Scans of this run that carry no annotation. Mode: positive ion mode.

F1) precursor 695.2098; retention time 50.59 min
679.435 [20]
673.181 [22]
651.521 [29]
569.654 [14]
568.963 [100]
552.525 [15]
538.260 [13]
525.060 [14]
400.724 [16]
399.834 [26]
356.010 [24]
353.425 [19]
333.668 [24]
309.168 [12]
295.853 [11]
229.763 [32]
221.150 [32]
199.233 [12]

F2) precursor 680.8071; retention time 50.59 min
673.198 [5]
672.200 [51]
671.181 [17]
669.983 [7]
664.549 [10]
663.512 [100]
650.738 [5]
629.404 [4]
628.297 [5]
548.143 [4]
547.123 [39]
383.285 [4]
295.893 [6]
273.766 [7]
251.822 [6]
229.835 [7]
221.153 [5]
177.103 [5]

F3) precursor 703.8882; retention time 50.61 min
695.392 [100]
694.784 [6]
686.623 [6]
673.219 [13]
651.743 [10]
650.981 [6]
569.676 [20]
568.953 [24]
399.767 [6]
385.294 [9]
378.081 [10]
355.958 [15]
341.348 [7]
273.848 [8]
265.211 [7]
229.798 [7]
221.157 [6]
177.150 [6]

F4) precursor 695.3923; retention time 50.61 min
679.496 [19]
673.189 [47]
651.632 [14]
650.941 [30]
619.606 [18]
569.567 [37]
568.850 [100]
560.960 [20]
449.852 [15]
399.926 [27]
377.847 [22]
355.970 [28]
317.830 [19]
309.117 [29]
273.705 [23]
229.748 [51]
221.140 [46]
177.193 [23]

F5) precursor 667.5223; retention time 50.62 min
659.266 [100]
658.419 [17]
650.803 [8]
649.754 [9]
637.167 [15]
615.289 [17]
547.603 [27]
546.860 [35]
524.773 [8]
407.920 [10]
385.810 [13]
363.941 [17]
357.414 [11]
342.021 [19]
313.309 [9]
273.785 [12]
221.271 [12]
177.218 [11]

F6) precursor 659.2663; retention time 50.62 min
648.770 [21]
639.922 [15]
636.998 [41]
615.612 [17]
614.971 [28]
584.294 [15]
547.026 [100]
538.569 [15]
524.643 [18]
408.135 [17]
363.980 [23]
357.198 [16]
341.860 [44]
319.989 [16]
273.866 [33]
265.306 [28]
207.800 [27]
161.192 [14]

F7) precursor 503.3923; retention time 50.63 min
485.280 [22]
460.443 [11]
459.395 [54]
441.338 [9]
416.308 [13]
415.311 [59]
397.284 [25]
371.314 [15]
353.285 [25]
327.341 [11]
309.138 [42]
283.301 [11]
265.200 [35]
239.204 [7]
221.190 [43]
177.108 [88]
175.158 [9]
133.096 [100]

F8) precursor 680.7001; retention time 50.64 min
672.322 [50]
671.201 [17]
670.208 [5]
664.434 [8]
663.497 [100]
661.481 [4]
649.919 [4]
628.229 [4]
547.616 [13]
546.888 [22]
420.878 [4]
398.995 [5]
376.791 [4]
353.314 [3]
295.858 [6]
251.794 [5]
221.077 [6]
177.202 [5]

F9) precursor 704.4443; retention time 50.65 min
696.274 [11]
695.293 [100]
694.098 [3]
686.762 [8]
673.653 [5]
651.289 [7]
569.645 [16]
568.898 [17]
422.077 [4]
399.763 [5]
385.375 [6]
377.690 [4]
356.031 [7]
309.354 [4]
273.933 [4]
265.189 [5]
229.809 [4]
221.153 [5]

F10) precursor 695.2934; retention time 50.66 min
679.529 [21]
673.423 [16]
652.373 [19]
651.266 [36]
569.138 [100]
560.333 [20]
399.768 [26]
385.404 [29]
377.870 [43]
355.785 [35]
341.362 [24]
333.803 [25]
295.815 [15]
273.809 [22]
251.744 [32]
229.846 [41]
221.275 [25]
199.117 [19]

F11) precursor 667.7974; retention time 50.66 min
659.646 [44]
658.980 [100]
657.860 [14]
650.322 [10]
649.263 [14]
637.247 [17]
615.264 [22]
548.113 [10]
547.127 [68]
524.792 [10]
385.828 [9]
363.976 [19]
357.209 [10]
342.014 [20]
251.807 [14]
229.873 [9]
221.185 [13]
177.155 [11]

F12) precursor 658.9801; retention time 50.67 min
637.581 [36]
636.824 [74]
615.193 [32]
606.335 [26]
547.735 [41]
546.913 [100]
539.176 [24]
538.297 [34]
525.054 [70]
407.762 [28]
386.013 [76]
342.014 [44]
320.017 [26]
295.859 [33]
273.722 [43]
251.750 [56]
221.227 [25]
177.215 [56]

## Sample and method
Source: Halalkaliarchaeum desulfuricum
MS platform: LTQ XL
Sample: material: archaeal biomass lipid extract; setting: hypersaline lake isolate
Title: Lipidome of archaea From Hypersaline Lakes2
